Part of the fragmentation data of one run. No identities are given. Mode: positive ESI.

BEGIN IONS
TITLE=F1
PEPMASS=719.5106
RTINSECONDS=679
117.097 100
175.138 67
375.239 48
409.269 60
431.281 60
433.279 63
438.290 62
447.293 61
460.305 62
467.312 62
489.323 66
491.321 53
496.333 53
505.336 65
518.346 54
621.421 55
665.447 57
679.461 56
END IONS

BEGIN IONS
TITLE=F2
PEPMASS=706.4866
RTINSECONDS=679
380.250 6
389.255 8
409.270 8
438.292 10
447.295 9
467.311 6
496.332 7
505.337 7
525.353 7
563.379 7
621.418 7
679.461 9
686.806 13
687.143 9
687.472 5
703.232 5
703.485 6
706.488 100
END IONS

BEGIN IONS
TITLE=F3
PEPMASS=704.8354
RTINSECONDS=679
117.096 45
175.137 41
389.256 45
409.271 47
438.290 38
447.295 50
467.312 50
496.330 39
505.336 41
563.378 41
621.421 45
679.465 39
686.804 38
701.481 71
701.814 100
702.150 75
702.485 34
703.230 39
END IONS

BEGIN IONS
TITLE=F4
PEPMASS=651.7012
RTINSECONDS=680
99.086 43
117.097 47
177.120 43
381.239 56
409.274 40
446.281 43
453.297 56
475.313 51
483.305 46
504.335 60
540.356 41
621.418 39
648.439 71
648.932 71
649.190 100
649.435 82
649.686 41
651.695 89
END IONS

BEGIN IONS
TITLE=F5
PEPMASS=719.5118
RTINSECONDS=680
117.096 100
175.137 70
402.261 85
409.268 85
431.282 92
433.279 71
438.290 83
447.296 76
460.304 84
467.310 93
489.322 78
491.320 68
496.331 76
505.336 79
518.345 69
549.363 68
563.378 72
679.460 89
END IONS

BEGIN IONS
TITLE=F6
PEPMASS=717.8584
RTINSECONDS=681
117.096 80
380.250 59
409.270 80
431.284 100
433.279 66
438.288 84
447.296 94
460.304 92
467.314 74
489.323 86
491.321 59
496.331 70
505.338 81
518.347 71
563.377 68
621.418 63
665.446 63
679.461 83
END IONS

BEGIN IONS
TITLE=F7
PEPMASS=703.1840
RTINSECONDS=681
117.097 66
175.137 48
380.248 71
389.254 66
409.270 83
438.291 100
447.294 100
467.311 84
467.814 55
496.332 87
505.336 73
525.352 60
563.375 64
621.421 72
679.462 93
700.218 55
700.469 42
701.481 79
END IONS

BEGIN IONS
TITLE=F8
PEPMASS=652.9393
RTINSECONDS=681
117.096 5
133.091 6
177.116 4
226.956 5
396.241 5
409.274 5
410.262 4
438.287 5
447.295 5
467.318 5
483.307 5
519.336 6
526.348 6
533.349 5
562.366 5
577.375 5
649.433 6
652.935 100
END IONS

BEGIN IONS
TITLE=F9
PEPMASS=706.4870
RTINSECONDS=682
117.096 5
380.249 5
389.254 7
409.271 7
438.292 9
438.793 4
447.294 9
467.311 8
467.815 4
496.333 8
496.833 4
505.337 7
525.352 5
554.374 4
563.378 6
621.419 8
679.460 7
706.487 100
END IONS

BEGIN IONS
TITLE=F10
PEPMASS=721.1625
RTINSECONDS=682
117.096 4
402.261 4
409.269 4
431.284 5
433.278 4
438.290 4
447.294 4
460.303 4
467.311 4
489.324 5
491.320 4
496.332 4
505.336 4
518.346 3
563.376 3
665.448 3
679.463 4
721.162 100
END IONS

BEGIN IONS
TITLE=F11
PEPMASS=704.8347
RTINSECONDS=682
117.096 77
175.137 56
380.248 56
389.253 79
409.270 81
409.771 50
438.290 92
438.792 48
447.292 100
467.311 98
467.812 49
496.330 78
505.338 75
525.353 53
554.373 40
563.378 73
621.420 80
679.459 93
END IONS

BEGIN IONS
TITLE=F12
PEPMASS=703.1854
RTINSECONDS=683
117.096 59
175.137 53
380.250 73
389.254 76
409.270 100
438.289 99
438.793 44
447.293 90
467.312 93
467.814 44
496.333 76
496.835 49
505.335 84
525.354 63
563.378 78
621.419 76
679.461 84
700.218 48
END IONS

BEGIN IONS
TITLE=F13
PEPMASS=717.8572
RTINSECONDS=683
117.096 70
175.137 59
389.255 67
402.263 73
409.271 87
431.281 91
433.279 76
438.291 93
447.295 94
460.302 100
467.310 78
489.323 80
491.321 67
505.335 76
518.346 65
563.375 69
665.444 63
679.462 76
END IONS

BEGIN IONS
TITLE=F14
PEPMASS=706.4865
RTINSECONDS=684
117.096 5
175.137 4
380.249 5
389.253 7
409.270 7
438.291 9
438.792 4
447.295 8
467.312 8
496.332 6
496.833 4
505.336 7
525.353 5
554.373 4
563.379 6
621.418 6
679.461 7
706.486 100
END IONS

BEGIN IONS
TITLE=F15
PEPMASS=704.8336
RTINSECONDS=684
117.096 60
175.137 57
233.178 38
380.247 44
389.253 68
409.270 80
438.291 78
438.792 40
447.295 100
467.311 82
467.814 56
496.331 83
496.834 40
505.336 82
525.352 61
563.377 76
621.419 78
679.460 90
END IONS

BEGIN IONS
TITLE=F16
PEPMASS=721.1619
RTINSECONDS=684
117.096 4
389.253 4
402.259 4
409.269 4
431.283 4
438.291 6
447.296 4
460.303 4
467.313 4
489.325 5
491.320 3
496.330 3
505.335 3
518.345 3
621.419 4
665.444 4
679.460 5
721.162 100
END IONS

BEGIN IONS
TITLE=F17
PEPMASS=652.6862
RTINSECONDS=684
117.097 6
133.092 5
389.250 4
410.262 4
417.264 4
425.260 4
438.289 5
460.296 5
482.321 4
490.812 4
496.337 4
496.839 5
505.323 5
518.845 4
525.350 5
533.354 4
621.412 5
652.685 100
END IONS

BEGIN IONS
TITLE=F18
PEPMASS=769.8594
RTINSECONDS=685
117.097 4
157.126 4
175.138 4
388.244 4
409.271 3
438.291 4
447.296 4
467.309 4
475.308 5
475.809 3
482.317 3
504.330 4
504.831 3
505.336 4
533.350 4
563.375 4
737.506 4
769.860 100
END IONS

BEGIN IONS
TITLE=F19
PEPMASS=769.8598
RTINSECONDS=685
87.050 4
117.096 6
157.125 3
226.956 4
388.243 4
417.264 4
438.290 4
446.289 5
467.311 4
475.308 4
504.328 4
505.336 4
525.350 3
563.372 4
621.417 4
679.454 4
720.821 4
769.860 100
END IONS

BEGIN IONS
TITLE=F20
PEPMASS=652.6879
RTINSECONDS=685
117.095 4
133.090 4
226.954 5
389.239 3
409.271 5
417.266 4
438.282 4
439.282 3
447.286 4
467.312 5
489.318 3
496.331 4
525.354 3
526.351 4
554.877 3
563.361 4
621.418 4
652.685 100
END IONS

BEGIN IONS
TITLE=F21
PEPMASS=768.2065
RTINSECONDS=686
99.086 55
117.096 100
175.137 74
226.955 61
405.245 69
417.266 54
438.290 57
446.290 70
447.295 73
475.308 73
496.332 72
562.368 57
563.380 52
621.419 59
679.459 57
721.160 64
737.502 60
753.496 55
END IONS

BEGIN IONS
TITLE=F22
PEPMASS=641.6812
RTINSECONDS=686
117.096 3
389.245 4
395.252 3
409.268 5
424.280 5
425.266 3
447.293 4
489.322 4
490.310 3
504.329 4
505.320 3
519.336 3
525.362 4
525.852 4
576.386 4
613.417 3
639.390 4
641.679 100
END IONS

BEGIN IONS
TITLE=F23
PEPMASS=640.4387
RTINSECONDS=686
87.050 56
117.095 76
389.253 85
395.257 54
402.267 71
405.251 51
438.296 72
446.286 59
460.303 56
467.312 58
475.307 84
483.314 58
489.327 100
505.328 52
519.335 55
569.379 62
637.420 59
638.173 76
END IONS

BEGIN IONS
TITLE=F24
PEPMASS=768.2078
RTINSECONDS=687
117.096 82
157.127 62
175.137 89
226.956 74
389.251 88
409.270 64
438.290 77
446.289 91
447.292 70
463.291 64
467.317 60
475.307 100
496.331 69
533.352 77
562.374 66
563.380 71
679.458 82
737.501 70
END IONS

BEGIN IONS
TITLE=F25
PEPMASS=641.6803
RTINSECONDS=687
117.094 3
133.092 4
380.244 3
402.262 4
431.281 4
447.282 3
460.303 3
461.292 3
476.298 3
489.323 3
496.328 4
519.334 3
525.351 4
525.850 3
554.369 4
638.429 3
639.391 4
641.681 100
END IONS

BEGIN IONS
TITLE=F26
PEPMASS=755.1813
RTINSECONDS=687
117.096 5
157.126 4
389.252 4
395.254 4
409.268 5
424.275 5
438.288 5
447.295 4
453.293 7
467.314 5
482.315 5
496.334 5
706.149 6
706.489 8
706.825 5
709.471 4
737.504 6
755.184 100
END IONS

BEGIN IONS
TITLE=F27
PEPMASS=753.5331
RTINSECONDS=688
117.096 58
175.136 42
233.178 47
380.245 39
419.261 55
424.275 68
438.790 39
447.295 43
453.297 67
482.317 39
621.417 39
679.455 44
706.151 81
706.484 100
706.817 58
709.473 43
750.514 73
750.756 40
END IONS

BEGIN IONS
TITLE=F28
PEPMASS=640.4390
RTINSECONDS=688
99.083 56
117.097 99
158.968 56
402.260 62
438.286 64
438.788 61
467.308 49
489.322 79
496.329 100
511.331 65
518.341 61
519.842 54
525.862 57
526.346 54
534.346 58
541.354 53
554.376 57
593.386 51
END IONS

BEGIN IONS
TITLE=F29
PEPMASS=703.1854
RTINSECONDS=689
117.096 72
380.250 65
389.254 70
409.270 85
438.292 97
438.794 46
447.296 94
467.312 100
467.814 51
496.334 85
505.337 79
525.353 63
554.374 43
563.378 76
621.420 84
679.461 96
700.220 54
700.471 49
END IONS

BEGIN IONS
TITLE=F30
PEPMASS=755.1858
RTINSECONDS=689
117.096 4
157.127 4
175.139 5
389.253 4
395.257 4
409.271 4
424.279 4
447.295 4
453.296 4
467.311 5
482.321 4
496.334 5
511.336 5
525.352 4
706.153 5
706.488 7
706.817 4
755.187 100
END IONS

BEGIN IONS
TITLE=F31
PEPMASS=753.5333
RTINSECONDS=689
117.096 63
175.138 57
389.254 45
424.275 42
438.292 47
453.297 57
467.311 51
482.317 43
505.337 47
511.339 52
540.359 46
569.379 45
651.429 43
706.154 100
706.485 70
706.826 55
709.472 51
737.505 44
END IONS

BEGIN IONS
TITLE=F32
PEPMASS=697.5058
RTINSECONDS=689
87.050 42
117.096 86
175.138 65
226.955 39
233.179 48
380.249 66
389.255 72
409.269 91
438.290 100
447.295 96
467.312 85
496.335 47
505.335 92
525.352 40
554.373 44
563.377 53
621.419 67
679.461 55
END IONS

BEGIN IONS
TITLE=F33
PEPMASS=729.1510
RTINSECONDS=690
706.077 4
706.153 95
706.489 100
706.823 62
707.157 39
707.492 13
707.826 6
711.221 6
725.497 21
725.833 28
726.167 22
726.497 5
726.830 5
727.474 7
END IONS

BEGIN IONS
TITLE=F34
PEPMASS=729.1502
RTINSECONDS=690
706.154 91
706.489 100
706.823 59
707.156 37
707.490 12
725.499 24
725.832 36
726.168 28
726.502 11
726.836 5
727.478 9
END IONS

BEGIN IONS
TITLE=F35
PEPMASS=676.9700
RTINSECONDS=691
117.097 48
175.138 28
431.288 31
446.290 33
489.321 30
496.334 37
497.323 37
525.356 52
526.350 41
599.395 29
613.411 41
637.418 31
674.452 79
674.702 84
674.953 100
675.202 75
675.452 64
676.966 49
END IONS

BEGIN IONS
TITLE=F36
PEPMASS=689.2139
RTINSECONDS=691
117.095 9
133.091 6
144.082 6
175.140 7
226.957 7
403.249 5
432.276 7
446.286 6
489.317 5
577.380 5
621.409 5
685.463 5
686.122 6
686.454 9
686.805 30
687.138 39
687.476 20
689.215 100
END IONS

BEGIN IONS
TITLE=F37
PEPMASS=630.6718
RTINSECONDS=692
158.969 11
226.954 15
373.235 3
409.270 8
409.767 3
433.276 3
438.286 4
438.792 6
460.299 4
461.291 4
467.314 4
482.314 3
489.324 4
490.324 3
554.882 3
576.388 4
595.364 4
630.674 100
END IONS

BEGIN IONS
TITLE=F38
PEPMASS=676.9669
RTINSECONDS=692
117.095 35
233.180 27
409.269 37
410.266 35
439.281 31
467.308 43
496.327 32
497.318 42
505.333 40
525.850 27
555.365 31
583.391 31
584.383 28
674.448 63
674.703 83
674.951 85
675.444 42
676.958 100
END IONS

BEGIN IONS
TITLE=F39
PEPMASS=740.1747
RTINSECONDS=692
117.096 7
402.258 6
409.271 7
438.292 7
447.294 7
460.299 5
467.312 6
489.325 7
518.339 5
547.370 5
607.405 5
679.460 5
720.831 6
721.164 6
723.491 5
736.499 5
737.501 7
740.174 100
END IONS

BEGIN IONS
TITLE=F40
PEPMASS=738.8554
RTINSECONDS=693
117.095 65
175.138 37
431.280 54
438.290 47
447.296 43
460.304 46
467.311 56
489.326 35
496.332 42
505.333 53
549.365 34
563.375 46
720.829 34
735.497 56
735.836 100
736.169 60
736.491 44
736.740 40
END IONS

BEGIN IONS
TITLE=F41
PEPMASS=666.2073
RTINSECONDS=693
87.048 15
117.095 22
158.970 18
226.955 43
438.291 20
467.312 29
496.331 19
505.331 17
525.355 19
554.374 21
583.396 15
612.423 15
663.440 61
663.696 84
663.943 55
664.192 38
664.446 22
666.209 100
END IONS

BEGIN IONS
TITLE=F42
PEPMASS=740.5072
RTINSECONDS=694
117.096 5
380.248 5
389.254 4
402.260 5
409.269 6
431.280 6
438.289 5
447.293 7
460.301 4
467.310 5
489.321 6
518.345 4
547.363 5
563.372 4
621.416 4
679.460 4
737.497 6
740.507 100
END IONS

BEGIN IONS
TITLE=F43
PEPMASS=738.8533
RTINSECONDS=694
117.096 72
175.138 84
380.251 70
389.251 75
431.280 77
438.291 100
447.292 84
460.301 88
467.311 82
489.322 81
518.348 71
563.377 77
621.419 69
665.443 96
723.483 79
735.492 76
736.174 68
736.492 70
END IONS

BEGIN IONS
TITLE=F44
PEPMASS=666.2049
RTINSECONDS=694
158.971 17
175.137 15
226.952 22
380.249 17
409.271 16
438.289 26
447.293 19
467.307 20
497.324 15
525.845 17
554.368 16
621.417 21
663.442 31
663.691 55
663.945 32
664.192 29
664.441 16
666.207 100
END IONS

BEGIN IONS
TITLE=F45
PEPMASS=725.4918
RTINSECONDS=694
117.096 7
380.248 8
389.251 7
409.268 9
438.288 10
447.290 11
467.309 10
496.332 9
554.369 7
621.416 8
679.459 9
706.150 39
706.485 38
706.819 21
707.151 9
721.826 12
722.158 6
725.495 100
END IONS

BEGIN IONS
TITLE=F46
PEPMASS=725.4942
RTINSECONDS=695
117.095 6
389.251 8
409.271 9
438.285 10
447.290 8
467.308 9
496.329 9
505.332 6
525.350 6
563.373 6
621.416 9
679.458 8
706.148 21
706.484 24
706.819 16
707.150 6
721.828 9
725.494 100
END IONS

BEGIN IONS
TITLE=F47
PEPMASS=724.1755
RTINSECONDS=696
117.096 29
380.247 28
389.249 28
409.267 34
438.288 35
447.290 32
467.308 24
496.331 26
505.330 25
563.373 23
679.459 31
706.151 47
706.482 58
706.816 32
720.826 76
721.158 100
721.492 78
721.826 43
END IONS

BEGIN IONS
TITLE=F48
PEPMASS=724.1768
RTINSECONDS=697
117.095 35
389.250 38
409.267 36
438.287 37
447.291 49
467.308 36
496.329 40
505.333 38
525.348 28
563.374 33
621.413 34
679.456 43
706.148 44
706.483 43
720.823 64
721.158 100
721.491 59
721.825 27
END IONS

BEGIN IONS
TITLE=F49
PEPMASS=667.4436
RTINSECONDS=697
117.096 9
158.967 8
175.137 7
226.954 14
380.247 7
388.244 7
438.288 7
446.282 7
447.289 7
467.310 10
475.304 7
496.327 8
504.324 9
525.348 7
540.354 7
554.372 8
664.438 8
667.442 100
END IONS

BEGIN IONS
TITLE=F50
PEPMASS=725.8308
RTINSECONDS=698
117.095 6
380.248 6
389.253 5
409.269 8
438.289 9
438.792 5
447.293 7
467.311 9
496.333 7
505.335 6
525.350 5
554.371 5
563.374 6
621.416 6
679.459 7
706.152 4
706.486 5
725.831 100
END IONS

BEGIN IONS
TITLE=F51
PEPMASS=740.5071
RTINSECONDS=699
117.096 4
389.252 3
402.260 5
409.269 3
431.282 3
438.290 4
447.292 4
460.300 4
467.309 5
489.321 4
496.328 5
505.336 3
518.345 3
563.376 3
679.458 3
723.487 4
737.498 5
740.507 100
END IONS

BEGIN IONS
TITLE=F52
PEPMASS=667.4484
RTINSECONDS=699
158.968 7
226.955 13
380.248 7
417.261 7
438.286 7
446.288 7
447.296 6
453.294 6
467.310 6
475.308 7
496.332 8
505.333 7
511.332 6
525.355 9
583.394 6
584.391 6
621.411 7
667.447 100
END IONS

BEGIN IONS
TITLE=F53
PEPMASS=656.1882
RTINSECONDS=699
117.096 3
158.969 4
395.256 4
409.265 4
410.261 4
424.277 6
431.276 4
453.292 6
497.320 4
504.326 3
519.335 3
525.357 5
554.377 3
569.386 3
652.696 4
652.924 6
653.432 3
656.189 100
END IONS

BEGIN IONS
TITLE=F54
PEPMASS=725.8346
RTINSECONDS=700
117.097 4
380.249 5
389.254 6
409.270 8
409.772 4
438.290 9
438.793 4
447.298 7
467.311 9
467.814 5
496.333 7
505.338 6
525.354 8
554.374 5
563.377 6
621.421 7
679.461 7
725.835 100
END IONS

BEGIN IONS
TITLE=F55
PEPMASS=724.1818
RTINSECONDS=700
117.096 66
175.139 50
331.213 37
380.248 59
389.253 70
409.270 84
438.291 100
438.792 40
447.296 84
467.313 89
467.815 40
496.332 81
505.335 73
525.352 71
554.373 48
563.380 74
621.421 85
679.461 87
END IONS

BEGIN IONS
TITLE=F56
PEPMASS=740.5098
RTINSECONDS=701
117.095 3
402.263 3
409.270 4
431.282 4
433.281 3
438.290 6
447.296 3
460.304 5
467.311 5
489.324 5
518.344 4
525.354 3
547.365 3
621.419 3
665.446 3
679.461 3
737.501 4
740.510 100
END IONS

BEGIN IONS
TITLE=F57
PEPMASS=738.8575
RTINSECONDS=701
117.096 82
175.137 80
402.261 73
409.274 63
431.282 79
433.280 76
438.290 76
447.294 100
460.304 81
467.314 65
489.323 69
496.333 73
563.378 64
665.442 71
679.463 68
723.490 73
736.491 64
736.744 85
END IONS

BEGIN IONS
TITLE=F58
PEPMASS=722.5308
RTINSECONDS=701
117.096 63
175.137 48
351.228 43
380.251 68
389.254 73
409.270 94
438.290 100
438.792 49
447.294 89
467.312 99
496.333 86
496.834 41
505.337 75
525.353 74
554.376 48
563.378 59
621.420 69
679.462 93
END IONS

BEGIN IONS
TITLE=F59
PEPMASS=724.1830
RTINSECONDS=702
117.096 71
175.137 49
380.251 53
389.254 77
409.270 77
438.291 93
438.792 42
447.295 92
467.313 100
467.814 41
496.334 82
496.835 45
505.337 77
525.355 68
554.375 52
563.379 66
621.422 81
679.462 86
END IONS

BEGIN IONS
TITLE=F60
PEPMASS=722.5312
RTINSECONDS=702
117.096 45
175.137 40
380.248 53
389.253 69
409.270 82
438.291 100
438.794 45
447.297 88
467.311 90
467.814 48
496.333 79
496.834 48
505.337 67
525.354 63
554.374 39
563.378 59
621.419 67
679.461 78
END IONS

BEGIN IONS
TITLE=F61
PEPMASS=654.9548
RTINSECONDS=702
157.127 59
226.952 63
409.267 72
424.276 100
460.304 61
468.306 62
482.820 62
489.320 66
496.833 60
519.342 61
525.353 59
533.344 64
540.357 59
554.366 75
651.432 85
652.440 89
652.682 63
653.442 77
END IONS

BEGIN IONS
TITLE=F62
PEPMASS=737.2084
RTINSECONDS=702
117.097 79
175.138 63
380.251 61
402.264 77
409.268 68
431.283 100
433.280 69
438.292 78
447.298 75
460.304 93
467.310 88
489.326 79
496.331 68
505.336 61
518.342 67
525.355 68
547.366 71
679.464 71
END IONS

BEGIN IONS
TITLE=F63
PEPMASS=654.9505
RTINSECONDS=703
158.970 64
175.137 62
226.955 57
409.268 71
417.267 82
431.288 61
453.297 75
467.306 69
482.313 68
496.330 59
518.341 68
519.338 67
525.857 57
547.364 56
554.371 100
569.385 87
651.432 71
652.932 63
END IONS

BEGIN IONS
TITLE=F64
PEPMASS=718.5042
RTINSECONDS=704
117.096 65
157.127 39
175.137 84
186.129 40
380.248 50
389.252 73
409.269 63
438.291 79
447.295 99
467.310 84
496.331 78
505.335 99
525.353 60
554.374 47
563.375 100
621.419 73
679.459 75
714.980 70
END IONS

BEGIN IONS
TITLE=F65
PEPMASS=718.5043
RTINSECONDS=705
117.095 69
157.125 37
175.137 48
186.126 42
380.247 54
389.254 64
409.267 69
438.289 84
447.293 100
467.310 66
496.327 61
505.335 58
525.351 53
563.375 63
621.415 47
679.461 73
714.978 47
715.226 45
END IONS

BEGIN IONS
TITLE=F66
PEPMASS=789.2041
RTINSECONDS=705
117.095 5
409.268 3
417.264 4
438.289 4
446.283 3
447.294 3
467.312 3
475.301 4
496.331 3
504.327 3
525.353 4
533.345 3
562.372 4
591.387 3
725.827 3
740.173 3
740.514 3
789.204 100
END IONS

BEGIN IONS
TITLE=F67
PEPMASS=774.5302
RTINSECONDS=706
117.096 4
175.138 4
226.954 4
424.275 4
438.290 5
453.292 5
467.306 4
482.314 5
511.336 4
525.356 5
598.402 4
621.416 4
725.493 13
725.830 14
726.167 10
726.494 6
767.510 3
774.529 100
END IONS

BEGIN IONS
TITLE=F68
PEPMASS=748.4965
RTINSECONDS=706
725.496 80
725.833 100
726.166 55
726.505 31
726.835 10
744.836 16
745.174 14
745.510 9
745.843 5
END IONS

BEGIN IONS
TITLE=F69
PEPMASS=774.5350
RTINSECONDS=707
117.096 5
226.955 4
395.253 4
409.272 4
419.269 3
438.294 4
447.292 4
453.295 6
467.311 5
482.321 3
496.332 4
511.334 4
679.459 4
725.495 8
725.833 11
726.168 6
726.504 3
774.532 100
END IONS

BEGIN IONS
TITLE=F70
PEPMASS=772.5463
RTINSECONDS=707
99.085 23
117.097 34
157.127 23
226.955 44
233.178 25
380.252 24
424.277 23
438.288 28
467.313 29
482.322 24
496.331 25
511.340 29
540.358 24
679.460 32
725.499 83
725.832 100
726.160 37
737.496 35
END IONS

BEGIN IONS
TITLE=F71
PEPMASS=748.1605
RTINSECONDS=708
703.728 5
725.498 78
725.834 100
726.168 72
726.499 37
726.837 19
744.161 4
744.497 21
744.839 32
745.176 31
745.514 20
745.848 9
746.184 4
END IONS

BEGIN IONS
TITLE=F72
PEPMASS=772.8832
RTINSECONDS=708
117.097 52
175.138 39
226.958 70
233.180 33
409.273 33
424.275 40
438.291 38
453.296 46
467.314 41
505.337 45
511.339 46
540.360 41
621.418 32
709.473 32
725.501 96
725.835 100
726.173 72
767.511 34
END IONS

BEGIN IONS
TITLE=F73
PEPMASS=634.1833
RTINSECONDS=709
90.983 6
158.970 19
226.956 41
362.931 4
389.260 4
403.255 3
409.272 5
438.290 5
446.286 4
447.300 4
453.295 3
467.316 3
468.304 3
511.340 3
631.181 3
631.408 11
632.406 7
634.181 100
END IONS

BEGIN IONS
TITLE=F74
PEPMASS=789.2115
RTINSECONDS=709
99.086 3
117.096 5
226.955 4
417.272 4
438.294 5
446.287 7
447.296 4
467.312 5
496.339 4
504.329 3
562.884 4
563.380 3
621.419 5
725.846 5
737.508 3
753.500 4
785.520 3
789.211 100
END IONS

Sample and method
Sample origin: Mus musculus
Mass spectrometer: impact
Extract: 50% methanol
Health: healthy
Treatment: uninfected control
Infection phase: post
Method: LC-MS C18 positive ESI, maXis Impact
Latitude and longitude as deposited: 32.84 N, 117.26 W
Time: day 3 post-infection
Material: feces
MassIVE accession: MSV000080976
